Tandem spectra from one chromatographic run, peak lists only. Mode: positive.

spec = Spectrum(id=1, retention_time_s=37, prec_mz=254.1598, peak_list={195.114: 999, 167.119: 185, 194.129: 142, 196.113: 103, 125.070: 71, 234.949: 57, 98.060: 55})

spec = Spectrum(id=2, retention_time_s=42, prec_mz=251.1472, peak_list={195.112: 999, 167.113: 219, 223.153: 138, 194.121: 129, 234.956: 129, 110.076: 121, 70.063: 115, 125.073: 104, 153.069: 98, 216.928: 98, 166.054: 95, 197.127: 95, 237.133: 95, 251.149: 95, 180.139: 84, 178.138: 79, 235.096: 70, 98.061: 67, 128.066: 65, 179.148: 56, 198.930: 56, 199.929: 53})

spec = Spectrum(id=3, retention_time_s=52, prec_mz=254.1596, peak_list={195.111: 999, 167.117: 260, 125.071: 127, 122.093: 113, 194.132: 101, 234.947: 73, 254.156: 71, 196.116: 63, 237.131: 45, 165.053: 43, 168.130: 42})

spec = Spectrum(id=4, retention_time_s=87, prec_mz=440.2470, peak_list={244.127: 999, 203.103: 270, 169.133: 158, 147.081: 152, 190.024: 118, 70.069: 112, 308.151: 103, 136.078: 100, 428.260: 95, 230.114: 86, 227.107: 83, 167.074: 80, 213.081: 77, 252.116: 72, 271.103: 72, 425.178: 72, 234.950: 69, 378.075: 69, 120.080: 63, 229.154: 63, 342.161: 63, 119.090: 60, 324.888: 60, 303.103: 57, 310.112: 57})

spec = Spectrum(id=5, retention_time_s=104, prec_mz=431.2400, peak_list={188.071: 999, 217.115: 587, 146.061: 205, 187.140: 118, 332.144: 115, 215.145: 113, 118.062: 98, 189.071: 91, 159.089: 70, 318.166: 70, 144.084: 66, 185.161: 63, 393.953: 61, 276.058: 55, 70.064: 53, 205.095: 51, 286.038: 48, 181.090: 46, 320.171: 46, 370.147: 46, 98.061: 45, 208.141: 45, 254.113: 45, 262.121: 45, 157.094: 44, 117.067: 42, 229.114: 42, 294.148: 42})

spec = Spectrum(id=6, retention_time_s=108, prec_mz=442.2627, peak_list={230.114: 999, 244.128: 321, 70.068: 183, 231.111: 143, 185.165: 130, 213.095: 129, 184.104: 89, 212.104: 89, 188.067: 86, 226.111: 86, 227.102: 86, 311.080: 86, 86.094: 80, 215.144: 73, 254.113: 73, 169.132: 72, 280.086: 68, 167.079: 66, 202.116: 54, 217.085: 53, 189.058: 52, 322.078: 52, 232.123: 50, 305.103: 50, 229.153: 49, 160.079: 48, 228.097: 48, 148.118: 45})

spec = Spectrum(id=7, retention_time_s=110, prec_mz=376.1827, peak_list={229.153: 999, 312.190: 765, 153.097: 437, 239.140: 392, 181.093: 312, 183.154: 292, 125.071: 223, 294.180: 223, 313.194: 220, 240.138: 181, 217.092: 178, 102.058: 173, 126.075: 170, 230.167: 147, 201.122: 145, 70.065: 142, 84.041: 122, 87.095: 122, 179.088: 106, 199.078: 100, 84.961: 95, 103.059: 95, 314.211: 95, 86.098: 92, 116.069: 92, 185.786: 92, 213.090: 89, 136.071: 83})

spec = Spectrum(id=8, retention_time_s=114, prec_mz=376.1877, peak_list={312.193: 999, 239.139: 517, 229.156: 481, 153.100: 354, 181.097: 191, 294.190: 144, 313.189: 134, 125.071: 127, 126.079: 96, 230.162: 95, 295.186: 77, 137.078: 74, 165.078: 73, 217.095: 69, 84.047: 65, 221.146: 60, 266.178: 50, 358.171: 50, 240.139: 49, 70.069: 45, 210.058: 45, 110.079: 43, 248.178: 41})

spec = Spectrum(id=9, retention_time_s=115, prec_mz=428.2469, peak_list={244.127: 999, 147.076: 391, 227.103: 141, 245.133: 128, 314.167: 92, 70.065: 78, 157.122: 67, 86.095: 61, 116.081: 59, 246.138: 58, 148.082: 54, 217.117: 50, 215.138: 48, 130.052: 44, 229.158: 44, 155.115: 42, 216.137: 42, 383.219: 41})

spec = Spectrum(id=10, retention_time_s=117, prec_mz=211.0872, peak_list={168.067: 999, 196.059: 264, 183.093: 250, 169.074: 156, 182.086: 154, 193.076: 135, 184.093: 91, 120.080: 70, 154.073: 68, 158.094: 68, 167.071: 63, 156.073: 58, 137.106: 49, 143.058: 49, 107.051: 47, 141.060: 47, 195.054: 47, 153.046: 44, 166.120: 42, 197.074: 42})

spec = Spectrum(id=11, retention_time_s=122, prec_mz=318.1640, peak_list={300.168: 999, 227.121: 723, 120.078: 494, 129.099: 377, 244.165: 370, 255.112: 336, 153.097: 323, 301.172: 310, 175.111: 303, 84.081: 296, 173.123: 276, 245.158: 252, 131.048: 239, 209.123: 235, 254.124: 235, 147.114: 215, 245.097: 215, 203.121: 202, 116.074: 195, 218.128: 188, 217.138: 185, 125.064: 155, 70.066: 151, 210.110: 145, 301.067: 141, 71.076: 131, 187.092: 128, 107.051: 121})

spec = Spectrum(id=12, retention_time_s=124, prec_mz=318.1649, peak_list={300.168: 999, 227.118: 534, 244.164: 407, 301.176: 392, 181.097: 302, 255.111: 276, 147.111: 252, 153.104: 246, 158.062: 183, 120.078: 169, 228.122: 159, 84.081: 143, 130.081: 120, 226.158: 111, 245.130: 107, 70.067: 104, 125.069: 104, 256.130: 95, 131.051: 88, 217.126: 88, 209.122: 84, 283.152: 84, 302.167: 79, 121.081: 73, 282.162: 69, 135.093: 67, 163.086: 67, 298.009: 63})

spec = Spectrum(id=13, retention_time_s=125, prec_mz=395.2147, peak_list={266.123: 999, 110.073: 975, 155.094: 680, 217.118: 552, 249.098: 332, 267.122: 236, 221.108: 195, 226.115: 190, 120.080: 177, 176.076: 169, 175.096: 166, 235.116: 163, 70.067: 155, 363.178: 153, 317.179: 145, 183.149: 139, 334.191: 139, 248.109: 129, 392.185: 118, 141.098: 112, 301.297: 112, 209.096: 110, 211.150: 110, 384.985: 107, 339.204: 104, 171.110: 102, 295.078: 102, 86.094: 96})

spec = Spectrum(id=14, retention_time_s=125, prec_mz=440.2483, peak_list={212.101: 999, 327.169: 404, 230.113: 370, 211.140: 322, 196.063: 296, 229.156: 277, 184.108: 276, 183.149: 207, 167.082: 156, 171.076: 156, 213.092: 152, 309.146: 133, 325.179: 124, 308.158: 106, 310.137: 94, 170.138: 85, 195.071: 84, 326.199: 83, 185.092: 75, 324.230: 57, 116.075: 55, 343.200: 55, 440.249: 52, 244.164: 51, 226.115: 50, 328.168: 47, 257.090: 43, 286.157: 43})

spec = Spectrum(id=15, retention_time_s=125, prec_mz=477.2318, peak_list={229.156: 999, 168.064: 312, 214.051: 283, 378.125: 271, 151.062: 263, 215.138: 225, 183.146: 205, 150.051: 188, 249.099: 179, 217.106: 173, 157.093: 159, 237.122: 159, 413.254: 153, 339.173: 136, 201.126: 133, 181.098: 130, 110.072: 127, 230.152: 127, 355.158: 121, 393.208: 118, 152.078: 115, 165.094: 115, 300.159: 113, 86.096: 110, 343.200: 110, 220.117: 107, 219.115: 104, 240.038: 104})

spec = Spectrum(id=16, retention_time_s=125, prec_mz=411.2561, peak_list={213.123: 999, 153.101: 268, 214.130: 188, 116.072: 161, 199.109: 139, 183.155: 134, 244.166: 117, 286.168: 102, 232.757: 97, 147.047: 94, 150.057: 94, 84.082: 92, 157.095: 92, 400.076: 92, 184.105: 89, 171.145: 84, 129.107: 82, 166.038: 82, 177.073: 82, 181.098: 82, 120.080: 79, 188.000: 79, 72.078: 77, 132.981: 74, 148.114: 74, 283.146: 74, 236.104: 72, 243.129: 72})

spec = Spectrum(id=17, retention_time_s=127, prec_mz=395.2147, peak_list={110.073: 999, 266.126: 962, 155.091: 858, 217.112: 618, 249.099: 350, 208.105: 231, 314.170: 220, 267.115: 196, 221.102: 181, 345.155: 178, 235.123: 133, 330.182: 124, 300.143: 120, 346.159: 120, 86.096: 115, 334.193: 111, 296.161: 109, 209.090: 107, 245.114: 107, 218.111: 100, 211.143: 94, 123.059: 91, 177.082: 89, 70.064: 87, 225.138: 87, 138.068: 83, 195.110: 83, 121.088: 81})

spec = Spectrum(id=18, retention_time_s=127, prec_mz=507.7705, peak_list={217.119: 999, 314.170: 641, 474.213: 493, 363.176: 489, 266.125: 417, 235.116: 263, 155.094: 224, 364.176: 210, 183.147: 205, 191.081: 204, 473.228: 185, 218.121: 184, 328.156: 184, 346.161: 182, 345.163: 171, 476.267: 166, 315.172: 151, 237.112: 146, 295.139: 131, 208.109: 129, 296.151: 118, 180.115: 110, 110.070: 107, 328.678: 104, 207.122: 95, 197.127: 93, 199.111: 93, 339.200: 92})

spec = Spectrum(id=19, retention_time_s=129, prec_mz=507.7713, peak_list={217.117: 999, 314.172: 693, 266.123: 442, 363.177: 339, 345.168: 285, 474.210: 273, 237.117: 241, 346.153: 217, 235.116: 186, 110.072: 177, 328.186: 166, 155.092: 160, 446.212: 147, 218.127: 144, 70.068: 141, 191.084: 140, 473.220: 134, 315.170: 126, 491.240: 122, 209.091: 120, 223.119: 113, 211.140: 100, 181.096: 95, 208.107: 92, 246.124: 90, 300.140: 88, 475.213: 84, 182.095: 78})

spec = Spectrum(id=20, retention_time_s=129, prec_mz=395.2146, peak_list={266.125: 999, 155.093: 688, 110.071: 447, 249.100: 432, 217.120: 365, 211.141: 311, 267.123: 290, 199.104: 245, 235.118: 220, 245.118: 187, 328.150: 166, 70.066: 163, 314.177: 163, 345.164: 148, 220.107: 145, 221.116: 145, 244.127: 139, 209.093: 136, 234.101: 130, 181.094: 127, 195.125: 124, 268.706: 124, 116.070: 121, 120.087: 118, 156.089: 115, 82.066: 112, 219.125: 112, 323.178: 109})

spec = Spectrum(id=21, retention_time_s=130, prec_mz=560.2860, peak_list={217.117: 999, 231.097: 537, 203.101: 335, 218.122: 102, 330.200: 88, 232.100: 59, 245.119: 48, 199.108: 44})

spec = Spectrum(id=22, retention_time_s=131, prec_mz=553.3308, peak_list={244.129: 999, 211.144: 210, 245.130: 192, 147.078: 144, 183.148: 130, 229.151: 94, 201.121: 51, 197.129: 50, 212.107: 47, 292.196: 44, 553.331: 44, 130.048: 44, 227.100: 42, 310.203: 41})

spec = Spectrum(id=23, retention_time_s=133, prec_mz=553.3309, peak_list={244.129: 999, 211.144: 272, 147.075: 129, 245.131: 113, 183.150: 107, 440.241: 49, 292.197: 40})

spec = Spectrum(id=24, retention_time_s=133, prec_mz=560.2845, peak_list={245.116: 999, 217.121: 886, 231.099: 562, 203.098: 289, 244.128: 273, 330.200: 220, 316.162: 145, 86.099: 142, 169.103: 137, 70.069: 126, 215.143: 123, 392.187: 110, 344.166: 104, 253.105: 99, 440.227: 99, 201.121: 94, 367.199: 94, 342.138: 91, 489.242: 91, 74.062: 88, 120.059: 83, 263.103: 83, 408.084: 83, 110.059: 80, 205.100: 80, 214.115: 80, 230.126: 80, 314.664: 80})

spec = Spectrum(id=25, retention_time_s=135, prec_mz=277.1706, peak_list={183.148: 999, 169.133: 733, 70.066: 602, 211.144: 485, 147.076: 316, 130.047: 288, 84.044: 272, 227.107: 265, 86.096: 236, 137.071: 234, 244.130: 198, 151.120: 167, 184.151: 165, 197.130: 163, 194.121: 153, 155.154: 132, 98.060: 121, 250.136: 102, 264.209: 96, 134.093: 84, 212.147: 84, 165.100: 81, 131.055: 75, 181.099: 73, 164.072: 71, 176.057: 69, 72.082: 65, 171.091: 65})

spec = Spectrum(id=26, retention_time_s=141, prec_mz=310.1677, peak_list={244.164: 999, 217.132: 599, 147.112: 533, 120.080: 335, 70.067: 240, 300.173: 238, 84.083: 150, 218.141: 122, 129.103: 114, 130.089: 109, 226.154: 107, 245.161: 103, 209.124: 85, 104.057: 75, 148.121: 75, 227.141: 70, 112.084: 58, 254.127: 56, 203.123: 52, 105.055: 51, 155.079: 43})

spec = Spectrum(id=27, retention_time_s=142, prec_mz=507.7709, peak_list={217.116: 999, 314.171: 498, 346.153: 397, 110.074: 357, 474.210: 338, 237.116: 325, 181.097: 314, 266.126: 304, 213.124: 280, 363.179: 269, 246.117: 253, 120.080: 248, 475.213: 248, 328.171: 237, 218.121: 224, 273.161: 200, 392.177: 192, 155.112: 186, 345.172: 184, 257.120: 181, 456.190: 165, 351.192: 160, 136.071: 155, 229.154: 141, 244.133: 128, 296.152: 128, 443.211: 123, 183.163: 120})

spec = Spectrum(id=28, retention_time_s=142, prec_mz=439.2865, peak_list={211.142: 999, 326.208: 902, 229.153: 663, 183.149: 631, 213.122: 314, 327.217: 199, 230.158: 154, 212.145: 131, 184.146: 129, 70.066: 114, 231.161: 108, 116.072: 104, 167.156: 85, 237.114: 81, 206.132: 79, 239.200: 79, 314.177: 79, 244.157: 75, 324.233: 73, 86.099: 69, 137.054: 69, 185.153: 66, 98.061: 64, 217.121: 64, 425.139: 64, 201.130: 62, 141.098: 60, 246.120: 60})

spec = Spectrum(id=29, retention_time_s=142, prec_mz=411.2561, peak_list={215.140: 999, 153.100: 681, 298.177: 367, 197.128: 288, 181.097: 270, 112.112: 241, 169.140: 179, 244.156: 170, 319.043: 126, 303.170: 115, 245.164: 112, 207.076: 109, 266.203: 109, 113.071: 103, 252.025: 100, 402.092: 97, 404.012: 97, 154.112: 94, 141.138: 91, 262.101: 91, 339.192: 91, 98.089: 88, 162.086: 88, 205.054: 88, 218.126: 88, 216.137: 85, 84.047: 82, 165.062: 82})

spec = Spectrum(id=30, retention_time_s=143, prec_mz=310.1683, peak_list={244.167: 999, 217.133: 395, 147.111: 393, 120.080: 368, 70.066: 311, 84.081: 229, 300.167: 224, 130.086: 205, 226.157: 173, 245.140: 153, 104.055: 140, 129.100: 117, 209.128: 78, 121.086: 75, 181.098: 50, 218.130: 48, 246.134: 46, 163.080: 46, 115.090: 45})

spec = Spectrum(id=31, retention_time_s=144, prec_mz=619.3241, peak_list={244.167: 999, 376.171: 396, 120.080: 230, 391.234: 228, 229.098: 196, 619.327: 183, 230.112: 119, 147.108: 116, 227.111: 109, 488.297: 101, 358.161: 99, 226.150: 97, 70.067: 89, 201.109: 89, 217.136: 87, 104.053: 84, 199.107: 82, 392.241: 82, 245.148: 79, 277.108: 72, 332.154: 70, 169.095: 67, 326.111: 67, 489.294: 67, 359.151: 65, 231.109: 64, 298.148: 64, 377.178: 64})

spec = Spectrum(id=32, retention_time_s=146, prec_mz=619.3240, peak_list={244.166: 999, 376.164: 327, 245.155: 277, 619.329: 268, 342.168: 243, 391.234: 202, 201.106: 195, 358.154: 189, 147.111: 187, 217.134: 157, 229.114: 129, 226.151: 125, 488.287: 120, 328.173: 116, 181.098: 114, 227.119: 112, 199.109: 99, 183.151: 94, 235.116: 94, 104.056: 88, 196.100: 80, 261.108: 75, 314.166: 73, 462.707: 71, 316.189: 67, 377.173: 65, 473.227: 64, 134.071: 62})

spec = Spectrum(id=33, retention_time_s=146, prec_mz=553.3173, peak_list={229.154: 999, 212.103: 312, 211.143: 171, 440.252: 147, 183.142: 131, 326.193: 127, 309.144: 121, 325.183: 111, 244.129: 92, 267.132: 81, 264.138: 78, 184.108: 70, 343.206: 67, 230.120: 66, 239.135: 66, 167.080: 55, 245.115: 55, 308.164: 54, 310.163: 48, 213.111: 46})

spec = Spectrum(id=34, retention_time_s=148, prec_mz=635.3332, peak_list={314.171: 999, 217.118: 505, 245.125: 157, 263.141: 148, 296.158: 111, 341.169: 109, 195.103: 102, 294.178: 99, 315.180: 94, 510.248: 85, 316.167: 83, 391.221: 76, 199.101: 72, 426.718: 72, 209.096: 71, 437.143: 69, 213.119: 67, 200.114: 65, 446.198: 65, 461.283: 65, 110.072: 64, 337.133: 64, 196.055: 62, 227.107: 60, 274.141: 60, 244.126: 58, 259.097: 58, 261.132: 58})

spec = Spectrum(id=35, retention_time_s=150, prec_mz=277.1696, peak_list={167.082: 999, 183.148: 615, 125.073: 539, 239.138: 529, 195.076: 447, 70.067: 437, 86.098: 404, 229.150: 397, 212.102: 384, 211.149: 360, 263.134: 324, 184.144: 265, 220.138: 255, 264.138: 225, 168.089: 218, 210.160: 189, 189.111: 169, 150.059: 155, 139.091: 129, 166.092: 129, 87.101: 126, 140.093: 126, 185.101: 126, 69.075: 122, 98.055: 122, 258.149: 122, 267.124: 122, 196.068: 119})

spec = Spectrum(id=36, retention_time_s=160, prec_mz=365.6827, peak_list={244.165: 999, 167.082: 520, 217.132: 467, 120.079: 243, 147.116: 238, 130.084: 236, 168.082: 236, 245.171: 142, 70.067: 140, 223.086: 104, 267.140: 101, 84.050: 99, 187.109: 94, 116.063: 84, 175.110: 79, 237.124: 79, 250.122: 79, 317.110: 79, 321.073: 77, 158.086: 75, 166.070: 75, 176.006: 72, 257.089: 70, 88.037: 67, 162.032: 67, 244.088: 65, 246.164: 65, 272.143: 65})

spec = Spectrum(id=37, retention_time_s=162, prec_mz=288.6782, peak_list={110.072: 999, 178.135: 760, 223.151: 586, 251.148: 259, 224.154: 170, 70.065: 129, 206.128: 103, 116.072: 98, 179.137: 94, 96.073: 85, 111.071: 82, 232.145: 78, 159.065: 76, 225.167: 76, 273.164: 74, 203.051: 69, 86.100: 67, 236.957: 62, 272.164: 60, 149.105: 58, 166.054: 58, 214.087: 58, 82.055: 56, 98.061: 56, 229.173: 56, 181.099: 54, 183.155: 49, 252.156: 47})

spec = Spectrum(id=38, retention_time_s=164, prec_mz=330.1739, peak_list={298.156: 999, 169.098: 973, 217.132: 874, 120.082: 749, 245.127: 470, 270.158: 464, 151.089: 447, 84.046: 299, 316.159: 253, 141.103: 250, 70.068: 242, 227.100: 225, 118.085: 188, 229.117: 179, 152.092: 174, 208.068: 174, 72.083: 159, 137.073: 154, 184.120: 154, 183.111: 151, 218.133: 151, 299.167: 145, 199.113: 142, 85.026: 120, 158.066: 117, 266.148: 117, 216.106: 111, 193.112: 102})

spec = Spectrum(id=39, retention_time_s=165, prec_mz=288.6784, peak_list={223.154: 999, 178.134: 926, 110.071: 909, 116.068: 302, 70.069: 271, 86.099: 169, 207.134: 130, 151.094: 121, 155.071: 110, 121.073: 102, 199.101: 102, 120.059: 99, 161.113: 96, 149.105: 93, 182.112: 90, 173.100: 87, 175.060: 85, 206.129: 76, 233.146: 76, 111.077: 73, 165.109: 73, 196.055: 71, 193.120: 68, 251.147: 68, 185.170: 65, 276.026: 65, 217.128: 62, 234.110: 59})

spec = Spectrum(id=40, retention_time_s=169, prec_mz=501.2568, peak_list={230.111: 999, 261.127: 428, 155.081: 416, 213.083: 407, 337.218: 332, 229.088: 277, 183.146: 260, 211.107: 222, 245.121: 222, 86.093: 218, 148.072: 214, 203.069: 197, 219.078: 189, 217.131: 176, 300.119: 164, 114.080: 155, 480.717: 155, 226.127: 151, 191.124: 147, 267.109: 143, 187.092: 134, 218.135: 134, 291.150: 134, 136.081: 130, 343.081: 130, 484.277: 130, 147.096: 126, 212.096: 126})

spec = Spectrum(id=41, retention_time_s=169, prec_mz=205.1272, peak_list={159.068: 999, 172.073: 798, 158.056: 235, 162.055: 232, 146.057: 129, 174.083: 86, 92.062: 60, 117.054: 55, 154.984: 51, 203.133: 49, 131.069: 48, 175.067: 48, 187.101: 48, 130.063: 46, 68.014: 45, 144.043: 45, 147.077: 43, 188.070: 42, 103.059: 40})

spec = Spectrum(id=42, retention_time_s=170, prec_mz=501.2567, peak_list={230.111: 999, 213.086: 374, 183.148: 294, 155.081: 249, 252.133: 238, 337.223: 215, 217.132: 191, 231.119: 173, 204.139: 159, 136.076: 145, 229.103: 132, 301.184: 126, 116.074: 114, 245.128: 103, 365.217: 102, 184.079: 100, 408.180: 99, 338.220: 92, 399.205: 92, 127.085: 91, 70.064: 86, 137.077: 82, 214.090: 80, 233.131: 80, 424.114: 80, 133.059: 79, 261.122: 74, 120.080: 73})

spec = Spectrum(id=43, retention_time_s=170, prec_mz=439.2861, peak_list={229.156: 999, 326.209: 736, 211.143: 485, 183.149: 403, 327.212: 152, 86.093: 117, 70.066: 107, 230.160: 105, 213.121: 85, 155.071: 76, 390.810: 72, 128.087: 70, 207.085: 70, 268.100: 68, 399.183: 68, 185.146: 65, 120.080: 63, 214.134: 63, 224.144: 63, 261.119: 63, 394.188: 63, 98.054: 61, 226.152: 59, 300.689: 59, 338.668: 59, 212.148: 57, 217.138: 57, 222.107: 57})

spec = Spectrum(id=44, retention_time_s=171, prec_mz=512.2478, peak_list={217.128: 999, 136.079: 529, 245.124: 494, 230.112: 466, 183.148: 422, 359.204: 399, 233.127: 261, 120.087: 257, 119.051: 249, 502.258: 237, 338.232: 221, 506.290: 197, 70.066: 166, 189.138: 162, 137.072: 158, 383.173: 158, 430.203: 158, 133.084: 154, 425.257: 154, 405.204: 150, 213.120: 146, 261.127: 142, 280.151: 138, 447.181: 138, 500.268: 138, 303.136: 134, 308.666: 134, 155.082: 130})

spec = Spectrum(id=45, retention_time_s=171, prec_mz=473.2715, peak_list={229.154: 999, 217.134: 231, 218.135: 155, 120.080: 109, 362.353: 109, 230.154: 94, 245.127: 92, 247.047: 88, 132.100: 84, 285.144: 82, 244.154: 76, 390.684: 76, 169.074: 73, 263.124: 71, 207.058: 69, 70.066: 67, 212.142: 63, 169.132: 61, 184.157: 61, 463.201: 61, 146.062: 59, 310.135: 59, 295.122: 55, 311.173: 55, 409.127: 55, 428.220: 55, 196.108: 52, 199.083: 52})

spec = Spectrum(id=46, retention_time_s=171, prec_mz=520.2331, peak_list={475.731: 999, 476.233: 570, 391.681: 547, 463.212: 376, 393.187: 342, 205.081: 273, 394.198: 273, 511.720: 262, 382.674: 247, 392.190: 247, 360.179: 235, 394.688: 232, 454.705: 232, 272.137: 224, 359.656: 201, 440.722: 182, 422.690: 171, 345.666: 167, 400.700: 167, 468.663: 167, 145.055: 163, 223.086: 163, 249.099: 163, 337.655: 163, 373.685: 160, 382.177: 160, 454.197: 160, 348.165: 152})

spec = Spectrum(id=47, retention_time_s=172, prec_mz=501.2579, peak_list={230.113: 999, 183.150: 312, 213.087: 288, 261.124: 269, 337.221: 269, 155.079: 251, 233.127: 247, 217.132: 227, 252.138: 223, 229.097: 196, 70.067: 188, 365.219: 156, 245.128: 143, 120.080: 129, 204.136: 128, 136.077: 126, 301.189: 112, 240.165: 107, 184.074: 104, 231.122: 101, 156.088: 96, 269.158: 87, 329.182: 87, 390.170: 82, 184.152: 79, 138.123: 74, 408.181: 72, 476.246: 71})

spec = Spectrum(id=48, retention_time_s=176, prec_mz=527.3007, peak_list={229.154: 999, 127.089: 209, 155.083: 160, 217.132: 68, 439.251: 67, 302.142: 58, 144.078: 52, 443.671: 52, 120.082: 51, 371.216: 51, 284.135: 47, 259.138: 46, 237.139: 44, 280.149: 44, 138.049: 42, 282.085: 42, 319.670: 42, 245.121: 41, 326.115: 41, 372.396: 41, 102.056: 40, 129.107: 40, 210.094: 40, 309.193: 40, 397.136: 40})

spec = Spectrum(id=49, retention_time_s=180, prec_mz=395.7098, peak_list={217.133: 999, 261.121: 591, 136.078: 577, 120.082: 465, 245.129: 388, 229.155: 284, 302.147: 284, 127.086: 276, 233.130: 230, 257.130: 207, 70.069: 195, 293.154: 166, 155.081: 149, 246.127: 149, 201.130: 129, 251.044: 118, 148.081: 115, 197.124: 115, 191.097: 112, 262.135: 106, 296.141: 103, 239.140: 100, 169.106: 95, 93.071: 92, 99.042: 89, 147.047: 89, 103.053: 86, 110.072: 86})

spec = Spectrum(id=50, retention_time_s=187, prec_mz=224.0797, peak_list={179.058: 999, 207.054: 500, 180.062: 374, 197.073: 188, 152.044: 169, 171.052: 149, 208.056: 115, 170.058: 82, 138.956: 80, 224.082: 80, 151.034: 65, 178.036: 58, 190.033: 58, 198.077: 58, 184.962: 54, 181.069: 52, 153.046: 45})

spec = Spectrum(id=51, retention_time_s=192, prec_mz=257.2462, peak_list={175.062: 999, 146.062: 342, 159.071: 331, 186.092: 326, 162.053: 321, 154.065: 184, 156.073: 184, 252.977: 184, 175.144: 163, 218.116: 163, 185.081: 147, 123.003: 142, 199.083: 137, 204.169: 137, 128.058: 126, 147.073: 126, 158.054: 126, 172.074: 121, 218.031: 105, 145.062: 100})

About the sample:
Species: Pseudomonas aeruginosa
MS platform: microTOF LC
Study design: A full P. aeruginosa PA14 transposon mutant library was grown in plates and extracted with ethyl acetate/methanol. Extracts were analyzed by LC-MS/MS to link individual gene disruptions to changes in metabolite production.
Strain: PA14
Genotype: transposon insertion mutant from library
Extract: ethyl acetate/methanol
Data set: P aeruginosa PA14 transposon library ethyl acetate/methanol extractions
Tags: proteomics
